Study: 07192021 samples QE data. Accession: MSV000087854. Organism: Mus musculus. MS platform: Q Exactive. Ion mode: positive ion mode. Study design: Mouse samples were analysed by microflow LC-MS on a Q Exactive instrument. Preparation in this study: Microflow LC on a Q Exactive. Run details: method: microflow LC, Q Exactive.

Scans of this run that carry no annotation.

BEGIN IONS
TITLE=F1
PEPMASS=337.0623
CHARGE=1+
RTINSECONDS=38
62.982 2
132.003 10
138.053 6
146.019 3
158.997 6
160.034 3
175.046 5
177.007 2
178.008 3
203.077 12
204.024 24
217.056 6
221.087 4
233.051 3
247.068 5
261.046 3
265.066 2
273.005 3
279.057 12
289.063 2
317.057 8
337.062 100
END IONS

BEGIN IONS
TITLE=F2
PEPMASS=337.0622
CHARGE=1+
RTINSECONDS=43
62.982 4
79.026 3
132.003 12
138.053 4
158.997 6
175.045 6
178.009 4
203.077 11
204.025 26
217.057 6
221.086 4
233.050 5
247.066 5
261.045 4
267.047 3
270.013 3
279.056 17
303.943 3
317.058 10
337.062 100
END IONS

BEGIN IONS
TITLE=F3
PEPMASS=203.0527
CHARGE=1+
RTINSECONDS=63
79.055 6
91.889 6
97.101 7
157.101 10
161.096 10
175.112 7
179.991 13
203.053 100
END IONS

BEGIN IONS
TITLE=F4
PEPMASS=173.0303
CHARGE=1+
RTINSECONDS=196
67.055 1
90.903 1
97.008 1
99.003 9
104.009 3
109.101 2
113.060 1
122.019 60
127.075 1
131.930 3
132.004 46
149.941 3
150.014 100
155.070 1
173.030 1
END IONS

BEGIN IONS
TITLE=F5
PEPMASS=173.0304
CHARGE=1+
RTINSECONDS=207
80.993 1
95.086 1
97.008 1
99.003 7
104.009 3
109.101 2
122.019 56
131.930 2
132.004 39
149.941 3
150.014 100
173.030 1
END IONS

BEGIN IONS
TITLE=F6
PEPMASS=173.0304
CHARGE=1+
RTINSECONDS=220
97.008 1
99.003 9
104.009 2
109.101 2
113.060 1
113.964 1
122.019 56
131.930 2
132.004 44
145.075 1
149.941 4
150.014 100
173.030 1
END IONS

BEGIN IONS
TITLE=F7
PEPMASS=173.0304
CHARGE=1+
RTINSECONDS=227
56.965 2
72.081 2
90.904 1
95.086 1
97.008 2
97.992 1
99.003 8
104.009 3
109.102 4
122.019 58
130.966 1
131.930 2
132.004 46
136.071 3
145.036 1
145.076 2
149.941 3
150.014 100
173.031 1
END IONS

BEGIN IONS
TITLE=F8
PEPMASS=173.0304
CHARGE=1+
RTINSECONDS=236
67.055 1
95.086 1
97.008 2
99.003 8
104.009 3
109.101 2
122.019 56
131.930 1
132.004 43
145.035 1
149.941 3
150.014 100
173.030 2
END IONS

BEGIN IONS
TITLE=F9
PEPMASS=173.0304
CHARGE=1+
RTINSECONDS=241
80.993 1
97.008 1
99.003 9
104.009 3
109.101 2
122.019 60
131.930 2
132.004 43
149.940 2
150.014 100
173.030 1
END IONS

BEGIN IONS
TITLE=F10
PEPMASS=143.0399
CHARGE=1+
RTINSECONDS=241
56.965 9
61.008 2
70.013 30
79.018 100
88.023 38
97.008 2
102.013 2
120.024 9
END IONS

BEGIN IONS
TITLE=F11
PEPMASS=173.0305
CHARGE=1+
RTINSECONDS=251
80.993 1
97.008 1
99.003 8
104.009 2
109.101 2
122.019 59
131.930 1
132.004 42
149.940 2
150.014 100
173.030 2
END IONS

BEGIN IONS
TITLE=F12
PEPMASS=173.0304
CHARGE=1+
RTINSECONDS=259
80.993 2
95.086 1
97.008 1
99.003 8
104.009 3
109.101 2
122.019 59
132.004 41
149.940 1
150.014 100
173.030 2
END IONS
